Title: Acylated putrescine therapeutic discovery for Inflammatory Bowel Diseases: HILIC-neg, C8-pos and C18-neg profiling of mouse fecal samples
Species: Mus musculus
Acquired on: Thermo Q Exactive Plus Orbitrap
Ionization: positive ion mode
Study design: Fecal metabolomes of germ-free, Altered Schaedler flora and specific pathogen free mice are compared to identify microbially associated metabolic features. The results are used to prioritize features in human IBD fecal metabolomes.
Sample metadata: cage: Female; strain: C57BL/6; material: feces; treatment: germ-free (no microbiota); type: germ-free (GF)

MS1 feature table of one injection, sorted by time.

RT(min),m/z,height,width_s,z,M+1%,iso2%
10.34,858.719,4.4e5,4,1,53,18
10.34,839.673,3.5e5,5,1,61,18
10.34,878.731,2.5e5,5,-,-,-
10.36,877.728,3.8e5,6,-,-,-
10.37,1058.999,4.6e5,20,1,79,37
10.38,664.660,6.2e5,4,1,47,-
10.38,633.579,3.7e5,4,1,40,-
10.38,686.642,4.0e5,4,1,46,-
10.38,749.584,2.9e5,4,1,54,-
10.38,611.597,2.6e5,4,1,46,-
10.39,744.629,7.9e5,4,1,60,17
10.40,915.705,5.9e5,6,1,64,-
10.41,675.590,2.7e5,5,-,-,-
10.42,910.750,8.6e5,6,1,62,-
10.45,710.629,3.8e5,7,-,-,-
10.45,895.727,3.1e5,6,-,-,-
10.46,659.595,1.0e6,4,1,44,10
10.46,637.613,8.2e5,4,1,48,-
10.46,654.639,4.3e5,4,1,46,12
10.47,619.602,2.4e5,4,1,49,-
10.47,583.464,8.1e5,6,1,49,10
10.47,463.430,3.3e5,5,1,35,-
10.47,576.550,2.6e5,5,1,45,17
10.47,327.304,2.6e5,4,1,24,-
10.48,567.490,7.3e5,7,1,56,10
10.48,666.675,6.8e5,4,1,50,11
10.48,688.658,2.8e5,6,1,51,-
10.48,817.679,2.5e5,4,-,-,-
10.48,835.599,2.9e5,4,1,62,23
10.49,828.686,2.5e5,4,1,67,22
10.49,737.647,2.3e5,5,-,-,-
10.49,817.610,1.0e6,4,1,73,-
10.49,690.582,3.6e5,4,1,56,15
10.49,853.727,3.0e5,6,-,-,-
10.49,812.655,2.7e5,5,1,73,-
10.50,395.367,2.6e5,6,-,-,-
10.50,736.644,4.8e5,5,-,-,-
10.50,686.642,4.3e5,4,1,46,-
10.54,612.593,2.7e5,4,1,39,-
10.54,886.750,8.3e5,5,1,61,-
10.54,891.705,5.2e5,5,1,60,-
10.54,678.676,4.7e5,5,-,-,-
10.55,679.679,2.4e5,5,-,-,-
10.58,920.739,5.2e5,6,-,-,-
10.58,865.690,2.7e5,4,1,55,-
10.58,629.585,2.2e5,5,1,51,-
10.58,879.743,2.4e5,7,1,58,-
10.60,919.736,8.0e5,6,-,-,-
10.60,914.781,7.9e5,8,1,65,24
10.60,762.661,3.1e5,4,1,64,17
10.60,860.734,2.4e5,3,1,59,-
10.60,869.722,6.5e5,5,1,59,19
10.60,550.556,2.9e5,5,-,-,-
10.60,705.615,2.9e5,4,1,47,13
10.61,864.765,6.9e5,4,1,63,22
10.61,638.588,4.8e5,3,1,49,11
10.61,829.705,3.9e5,3,1,51,18
10.61,576.572,3.0e5,4,1,42,-
10.61,717.598,2.9e5,5,1,51,-
10.61,713.647,2.7e5,6,-,-,-
10.61,643.543,2.5e5,4,1,45,15
10.62,409.383,2.7e5,7,1,39,-
10.63,712.644,5.0e5,7,-,-,-
10.65,680.691,9.8e5,4,1,50,14
10.65,841.610,7.7e5,4,1,63,21
10.65,819.628,6.2e5,4,1,63,20
10.65,702.673,4.5e5,4,1,50,11
10.65,754.649,2.8e5,3,1,60,18
10.65,836.655,9.3e5,4,1,62,20
10.65,830.657,5.4e5,7,-,-,-
10.66,832.240,1.3e6,4,1,80,61
10.66,831.662,5.2e5,4,1,47,-
10.67,666.582,2.5e5,5,-,-,-
10.70,700.658,6.6e5,4,1,43,-
10.70,727.622,2.6e5,4,1,56,-
10.70,890.781,7.6e5,5,1,58,21
10.70,722.666,3.0e5,4,1,56,14
10.71,895.736,7.4e5,5,1,64,20
10.72,738.660,3.7e5,6,1,57,-
10.72,551.425,5.1e5,5,1,39,-
10.72,743.615,2.4e5,6,1,49,-
10.74,917.721,7.8e5,5,1,63,-
10.75,912.765,1.1e6,4,1,62,-
10.76,639.628,5.8e5,4,1,45,12
10.77,661.611,6.5e5,5,1,44,-
10.77,816.603,4.7e5,4,-,-,-
10.77,621.617,2.7e5,5,1,46,-
10.77,826.672,2.7e5,3,1,49,16
10.77,833.583,2.4e5,4,1,53,24
10.78,279.232,2.7e5,16,-,-,-
10.79,614.588,4.4e5,4,1,45,10
10.79,619.543,3.0e5,3,1,48,-
10.81,409.312,5.0e5,112,-,-,-
10.81,916.797,2.9e5,9,-,-,-
10.81,890.724,2.8e5,4,1,62,20
10.81,361.327,2.8e5,84,-,-,-
10.81,764.677,3.5e5,6,1,47,15
10.82,712.662,2.5e5,4,1,50,-
10.82,769.632,2.5e5,6,-,-,-
10.83,921.752,3.1e5,9,1,61,-
10.83,687.627,8.1e5,5,-,-,-
10.84,665.645,5.2e5,5,1,49,14
10.85,782.645,5.6e5,4,1,61,18
10.85,715.600,4.0e5,8,1,54,-
10.85,787.601,3.3e5,4,1,63,19
10.85,682.671,3.2e5,5,1,51,-
10.85,395.367,2.4e5,9,1,32,-
10.86,397.383,3.7e5,8,1,32,-
10.87,766.650,4.1e5,3,1,60,-
10.87,771.604,2.7e5,4,-,-,-
10.88,888.766,6.6e5,5,1,59,-
10.88,893.721,5.1e5,5,1,58,-
10.88,693.594,3.0e5,4,1,55,16
10.88,645.558,3.2e5,4,1,53,16
10.89,640.603,5.2e5,3,1,45,16
10.91,360.324,1.1e6,98,-,-,-
10.91,237.075,1.0e6,125,-,-,-
10.91,713.641,2.8e5,4,1,49,12
10.93,306.277,7.1e5,106,-,-,-
10.96,745.632,1.0e6,3,1,51,13
10.97,773.619,9.0e5,3,1,47,14
10.97,772.613,6.2e5,3,-,-,-
10.97,768.665,1.3e6,4,1,65,18
10.98,919.736,3.7e5,4,1,61,-
10.99,915.784,3.8e5,4,-,-,-
10.99,816.707,2.8e5,4,1,60,-
11.00,914.780,6.1e5,4,-,-,-
11.00,862.858,2.8e5,3,1,73,22
11.00,857.582,2.5e5,5,-,-,-
11.00,840.602,1.0e6,6,-,-,-
11.01,425.305,3.0e5,4,-,-,-
11.01,833.583,7.2e5,4,1,59,24
11.01,854.680,4.4e5,4,1,47,16
11.01,853.681,3.9e5,4,-,-,-
11.04,913.667,2.9e5,4,1,67,-
11.06,766.692,4.5e5,5,1,50,-
11.07,771.647,2.4e5,6,1,59,19
11.08,842.723,4.9e5,5,-,-,-
11.08,847.678,3.3e5,6,1,64,-
11.09,843.727,3.1e5,5,-,-,-
11.09,754.691,2.3e5,5,1,53,-
11.10,882.733,1.0e6,4,1,62,22
11.10,887.688,6.0e5,3,1,65,25
11.12,704.634,2.3e5,4,1,55,-
11.13,689.642,7.4e5,4,1,49,12
11.13,792.708,7.2e5,5,1,60,17
11.13,667.660,6.5e5,4,1,45,14
11.13,797.664,4.4e5,5,1,63,20
11.13,711.605,3.6e5,4,1,50,14
11.14,741.615,2.8e5,4,1,55,-
11.14,649.649,2.5e5,5,-,-,-
11.15,238.067,4.3e5,124,-,-,-
11.18,906.259,9.1e5,4,1,84,76
11.18,715.657,5.9e5,4,1,58,13
11.18,693.676,4.5e5,4,1,46,12
11.18,250.178,5.3e5,99,-,-,-
11.18,710.702,3.2e5,5,1,49,13
11.20,282.204,4.6e5,126,-,-,-
11.20,296.219,5.7e5,123,-,-,-
11.20,278.245,4.1e5,106,-,-,-
11.21,823.678,8.4e5,3,1,56,16
11.22,916.796,2.2e5,5,1,62,-
11.22,330.336,3.9e5,47,-,-,-
11.25,908.769,1.2e6,4,1,63,22
11.25,935.780,3.1e5,3,-,-,-
11.25,936.779,3.0e5,4,1,52,18
11.26,829.707,2.4e5,3,-,-,-
11.28,770.714,2.6e5,5,-,-,-
11.29,856.739,6.7e5,4,1,68,-
11.30,687.605,2.2e5,5,1,55,-
11.31,769.710,8.7e5,5,-,-,-
11.31,861.694,3.1e5,4,-,-,-
11.31,630.618,2.3e5,4,-,-,-
11.31,773.663,6.2e5,5,1,58,17
11.32,882.755,6.0e5,3,1,65,30
11.32,887.711,3.1e5,3,1,63,29
11.33,842.702,3.6e5,3,1,60,-
11.33,825.675,2.7e5,3,1,55,20
11.33,361.327,2.4e5,7,-,-,-
11.34,847.657,2.8e5,3,1,60,-
11.35,799.678,5.8e5,4,1,52,18
11.36,794.723,1.3e6,4,1,58,17
11.36,711.605,6.7e5,4,1,57,-
11.38,891.683,1.1e6,4,1,65,25
11.38,884.769,8.5e5,4,-,-,-
11.38,409.383,8.4e5,5,1,33,8
11.38,880.717,3.8e5,3,1,56,-
11.38,708.660,3.3e5,6,-,-,-
11.40,885.772,5.1e5,5,1,37,10
11.41,771.605,9.1e5,3,1,53,19
11.43,782.723,6.4e5,5,1,53,-
11.43,834.751,2.2e5,3,1,55,-
11.44,832.738,3.6e5,3,1,50,-
11.44,863.709,3.2e5,3,1,59,20
11.45,920.768,6.3e5,6,1,68,-
11.45,784.731,4.8e5,5,-,-,-
11.46,969.710,3.9e5,3,1,54,-
11.46,905.736,2.2e5,6,-,-,-
11.46,599.503,4.6e5,3,-,-,-
11.46,939.795,4.1e5,5,-,-,-
